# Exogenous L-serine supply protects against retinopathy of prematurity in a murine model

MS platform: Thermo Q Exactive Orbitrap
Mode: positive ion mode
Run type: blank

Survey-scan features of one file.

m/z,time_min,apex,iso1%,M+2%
144.065,7.21,7.2e3,-,-
211.071,7.23,1.5e4,-,-
150.146,7.23,8.4e3,-,-
74.109,7.23,7.2e3,-,-
128.101,7.26,1.1e4,-,-
213.073,7.26,9.3e3,-,-
200.058,7.28,1.8e4,-,-
135.088,7.28,7.7e3,-,-
330.007,7.28,5.6e3,-,-
204.043,7.30,1.5e4,-,-
175.110,7.30,1.4e4,-,-
103.054,7.30,1.0e4,-,-
382.876,7.30,6.0e3,-,-
144.950,7.32,3.9e4,-,-
213.159,7.32,6.5e3,-,-
200.183,7.32,6.5e3,-,-
150.026,7.32,6.2e3,-,-
420.318,7.32,6.0e3,-,-
168.029,7.32,5.8e3,-,-
150.058,7.32,5.6e3,-,-
104.052,7.32,5.6e3,-,-
111.081,7.35,1.2e4,-,-
123.078,7.35,7.1e3,-,-
145.133,7.35,5.7e3,-,-
350.076,7.37,9.1e3,-,-
252.996,7.37,7.0e3,-,-
141.091,7.37,5.8e3,-,-
242.105,7.39,1.2e4,-,-
341.014,7.41,8.4e3,-,-
279.086,7.46,1.4e4,-,-
209.053,7.46,1.0e4,-,-
119.070,7.48,3.3e4,-,-
83.050,7.48,2.0e4,-,-
221.083,7.48,8.1e3,-,-
74.086,7.48,7.4e3,-,-
261.076,7.48,5.7e3,-,-
159.062,7.50,4.5e4,-,-
187.071,7.50,2.9e4,-,-
101.060,7.50,2.2e4,-,-
71.050,7.50,1.6e4,-,-
177.057,7.50,7.8e3,-,-
184.060,7.50,7.2e3,-,-
76.076,7.50,7.1e3,-,-
224.164,7.50,6.8e3,-,-
185.117,7.50,5.9e3,-,-
171.112,7.50,5.6e3,-,-
166.049,7.52,5.8e3,-,-
134.081,7.55,6.2e3,-,-
159.047,7.57,9.6e3,-,-
107.086,7.57,7.4e3,-,-
265.034,7.59,7.7e3,-,-
230.053,7.64,4.4e4,14,-
189.073,7.64,4.0e4,-,-
145.014,7.64,4.0e4,-,-
316.978,7.64,3.6e4,-,-
750.562,7.64,3.4e4,-,-
84.427,7.64,1.3e4,-,-
322.847,7.64,1.3e4,-,-
379.237,7.64,1.3e4,-,-
247.166,7.64,1.2e4,-,-
142.050,7.64,1.2e4,-,-
397.915,7.64,1.2e4,-,-
221.729,7.64,1.0e4,-,-
167.025,7.64,8.2e3,-,-
332.952,7.64,8.1e3,-,-
127.075,7.64,7.8e3,-,-
473.319,7.64,7.7e3,-,-
152.070,7.64,6.7e3,-,-
179.106,7.64,6.7e3,-,-
134.117,7.64,6.5e3,-,-
173.080,7.64,6.5e3,-,-
373.120,7.64,6.3e3,-,-
171.076,7.64,6.3e3,-,-
244.079,7.64,6.3e3,-,-
323.162,7.64,6.2e3,-,-
680.479,7.64,6.1e3,-,-
342.974,7.64,6.0e3,-,-
95.024,7.64,5.9e3,-,-
88.435,7.64,5.9e3,-,-
314.268,7.64,5.8e3,-,-
227.011,7.66,8.9e3,-,-
318.938,7.66,8.3e3,-,-
400.887,7.66,6.9e3,-,-
78.337,7.66,6.4e3,-,-
96.996,7.66,5.8e3,-,-
155.154,7.68,4.8e4,-,-
144.950,7.68,3.2e4,-,-
228.097,7.68,1.6e4,-,-
140.070,7.68,7.1e3,-,-
226.091,7.68,5.7e3,-,-
78.985,7.68,5.6e3,-,-
127.073,7.70,4.9e4,-,-
217.106,7.70,8.6e3,-,-
210.898,7.70,8.2e3,-,-
144.138,7.70,7.3e3,-,-
108.081,7.70,6.3e3,-,-
145.133,7.70,5.7e3,-,-
194.885,7.73,2.2e4,-,-
385.177,7.73,1.1e4,-,-
264.036,7.73,9.8e3,-,-
158.165,7.75,6.2e3,-,-
75.056,7.77,4.1e4,-,-
137.046,7.77,1.8e4,-,-
89.071,7.77,1.7e4,-,-
95.061,7.79,4.9e4,-,-
100.051,7.79,4.8e4,-,-
136.087,7.79,4.6e4,-,-
151.097,7.79,4.3e4,-,-
169.072,7.79,4.3e4,-,-
154.097,7.79,4.3e4,-,-
128.082,7.79,4.3e4,-,-
138.066,7.79,3.9e4,-,-
123.067,7.79,3.7e4,-,-
156.076,7.79,3.4e4,-,-
153.077,7.79,2.8e4,-,-
149.082,7.79,2.7e4,-,-
170.092,7.79,2.7e4,-,-
163.097,7.79,2.4e4,-,-
131.081,7.79,2.3e4,-,-
193.108,7.79,2.1e4,-,-
96.056,7.79,2.0e4,-,-
141.066,7.79,1.9e4,-,-
148.087,7.79,1.9e4,-,-
127.061,7.79,1.7e4,-,-
116.082,7.79,1.5e4,-,-
143.081,7.79,1.5e4,-,-
113.046,7.79,1.4e4,-,-
128.045,7.79,1.1e4,-,-
208.117,7.79,1.0e4,-,-
133.062,7.79,1.0e4,-,-
145.097,7.79,9.8e3,-,-
147.076,7.79,9.6e3,-,-
141.102,7.79,7.6e3,-,-
103.087,7.79,7.6e3,-,-
213.126,7.79,6.9e3,-,-
198.123,7.79,6.9e3,-,-
372.149,7.79,6.0e3,-,-
144.951,7.82,4.0e4,-,-
160.096,7.82,1.0e4,-,-
146.948,7.84,1.9e4,-,-
122.057,7.84,1.5e4,-,-
263.109,7.84,1.3e4,-,-
206.024,7.89,2.0e4,-,-
124.112,7.89,7.4e3,-,-
252.996,7.89,7.1e3,-,-
163.039,7.91,1.2e4,-,-
721.644,7.91,7.4e3,-,-
473.320,7.91,6.9e3,-,-
150.055,7.93,6.8e3,-,-
332.952,7.93,6.6e3,-,-
187.107,7.93,6.0e3,-,-
144.065,7.96,8.4e3,-,-
127.123,7.96,5.6e3,-,-
128.071,7.98,3.3e4,-,-
343.131,7.98,8.9e3,-,-
158.096,7.98,8.5e3,-,-
133.960,7.98,5.9e3,-,-
235.169,7.98,5.7e3,-,-
324.845,8.00,1.5e4,-,-
323.001,8.00,1.2e4,-,-
139.119,8.02,5.3e4,-,-
144.950,8.02,3.6e4,-,-
200.008,8.02,5.7e3,-,-
92.111,8.05,2.4e4,-,-
133.105,8.05,8.8e3,-,-
231.065,8.05,8.6e3,-,-
78.956,8.05,8.0e3,-,-
152.107,8.07,6.0e3,-,-
326.843,8.09,6.7e3,-,-
185.117,8.09,6.3e3,-,-
145.013,8.11,3.9e4,-,-
238.914,8.11,6.0e3,-,-
140.010,8.11,5.8e3,-,-
111.081,8.14,8.1e3,-,-
137.069,8.14,7.8e3,-,-
168.595,8.14,6.2e3,-,-
172.169,8.16,6.8e3,-,-
387.136,8.18,7.5e3,-,-
382.876,8.18,6.5e3,-,-
420.318,8.18,6.0e3,-,-
148.096,8.21,1.4e4,-,-
429.147,8.21,6.8e3,-,-
145.097,8.23,6.4e3,-,-
680.479,8.23,6.2e3,-,-
350.078,8.25,8.9e3,-,-
166.050,8.25,6.1e3,-,-
179.106,8.25,5.7e3,-,-
267.108,8.27,2.0e4,-,-
274.931,8.27,1.0e4,-,-
162.112,8.27,7.1e3,-,-
342.974,8.27,6.3e3,-,-
233.063,8.27,6.2e3,-,-
167.037,8.27,6.0e3,-,-
266.074,8.27,5.6e3,-,-
145.014,8.30,3.8e4,-,-
147.012,8.30,1.7e4,-,-
122.106,8.30,1.4e4,-,-
263.082,8.30,7.3e3,-,-
127.075,8.30,7.1e3,-,-
76.076,8.30,6.8e3,-,-
